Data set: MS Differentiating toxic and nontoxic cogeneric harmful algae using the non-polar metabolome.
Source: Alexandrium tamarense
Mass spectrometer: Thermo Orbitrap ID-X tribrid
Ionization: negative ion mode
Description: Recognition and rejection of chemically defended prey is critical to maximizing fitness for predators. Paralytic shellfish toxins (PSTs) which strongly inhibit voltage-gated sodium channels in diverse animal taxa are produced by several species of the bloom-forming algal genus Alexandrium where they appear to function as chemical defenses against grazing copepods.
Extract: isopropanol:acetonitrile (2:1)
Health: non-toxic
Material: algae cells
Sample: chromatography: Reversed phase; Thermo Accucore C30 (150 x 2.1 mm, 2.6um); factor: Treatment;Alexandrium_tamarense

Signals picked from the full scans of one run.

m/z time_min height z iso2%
1597.991 3.39 1.3e5 1 -
1661.112 3.39 1.1e5 - -
1445.755 3.39 1.1e5 1 -
887.426 3.40 2.5e5 1 -
890.600 3.40 1.8e5 1 -
835.499 3.40 1.7e5 - -
800.485 3.40 1.1e5 - -
863.564 3.41 3.7e5 1 16
458.397 3.41 3.5e5 1 -
159.975 3.41 3.0e5 - -
846.537 3.41 2.3e5 1 -
1006.578 3.41 2.1e5 1 -
1624.049 3.41 1.3e5 - -
676.479 3.41 1.1e5 - -
579.416 3.41 1.1e5 - -
1019.614 3.41 9.8e4 - -
308.998 3.41 9.7e4 - -
792.563 3.42 4.6e5 1 -
651.484 3.42 4.5e5 1 -
793.511 3.42 3.5e5 - -
861.585 3.42 3.0e5 1 -
509.395 3.42 2.9e5 1 -
949.534 3.42 2.8e5 1 -
533.389 3.42 2.8e5 1 -
1010.854 3.42 2.4e5 1 -
773.500 3.42 2.3e5 1 -
971.554 3.42 2.3e5 1 -
672.488 3.42 2.0e5 1 -
756.543 3.42 1.8e5 1 -
993.664 3.42 1.5e5 1 -
683.420 3.42 1.5e5 1 -
293.176 3.42 1.4e5 - -
156.981 3.42 1.3e5 - -
573.419 3.42 1.3e5 - -
437.023 3.42 1.1e5 - -
419.032 3.42 1.0e5 - -
226.995 3.42 1.0e5 - -
367.003 3.42 9.5e4 - -
664.516 3.43 5.8e5 1 -
792.527 3.43 4.9e5 1 -
602.446 3.43 4.2e5 1 -
822.537 3.43 1.6e5 - -
680.430 3.43 1.5e5 - -
508.483 3.43 1.2e5 - -
1553.991 3.44 4.6e5 1 38
888.570 3.44 2.7e5 1 -
1079.287 3.44 1.7e5 - -
851.564 3.45 2.0e5 - -
834.595 3.46 5.6e5 1 -
507.479 3.46 2.8e5 - -
807.538 3.46 2.3e5 1 -
1614.028 3.46 1.7e5 1 -
741.472 3.46 1.2e5 - -
868.594 3.47 5.5e5 1 -
173.435 3.47 2.4e5 - -
1537.049 3.47 2.2e5 - -
1536.982 3.47 2.0e5 - -
763.467 3.47 1.8e5 - -
1539.061 3.47 1.7e5 1 -
777.248 3.47 1.4e5 - -
1386.006 3.47 1.2e5 - -
1015.529 3.48 3.0e5 1 -
814.484 3.48 2.7e5 - -
1581.010 3.48 2.4e5 - -
1553.956 3.48 2.2e5 1 -
191.498 3.48 1.6e5 - -
1632.004 3.48 1.6e5 1 -
753.980 3.48 1.5e5 - -
1580.006 3.48 1.5e5 - -
1001.550 3.49 2.3e5 1 -
793.475 3.49 2.1e5 - -
865.408 3.49 4.4e5 1 17
770.487 3.49 3.7e5 - -
1600.044 3.49 2.7e5 1 97
770.541 3.49 1.5e5 - -
777.254 3.49 1.5e5 - -
713.485 3.49 1.2e5 - -
813.481 3.50 5.9e5 - -
771.546 3.50 3.9e5 - -
759.490 3.50 3.3e5 - -
809.490 3.50 2.7e5 - -
774.516 3.50 2.0e5 - -
1632.069 3.50 1.9e5 1 -
1538.052 3.50 1.8e5 - -
917.598 3.50 1.7e5 - -
760.482 3.50 1.6e5 - -
705.471 3.50 1.6e5 - -
818.569 3.50 1.5e5 - -
1850.529 3.50 1.1e5 - -
730.475 3.51 3.7e5 - -
173.436 3.51 2.9e5 - -
1237.778 3.51 2.1e5 1 -
1596.094 3.51 1.4e5 - -
1555.960 3.51 1.3e5 - -
772.559 3.51 1.3e5 - -
805.503 3.51 1.2e5 - -
868.547 3.51 1.2e5 - -
1027.566 3.52 2.2e5 - -
763.501 3.52 2.0e5 - -
1540.013 3.52 1.8e5 1 -
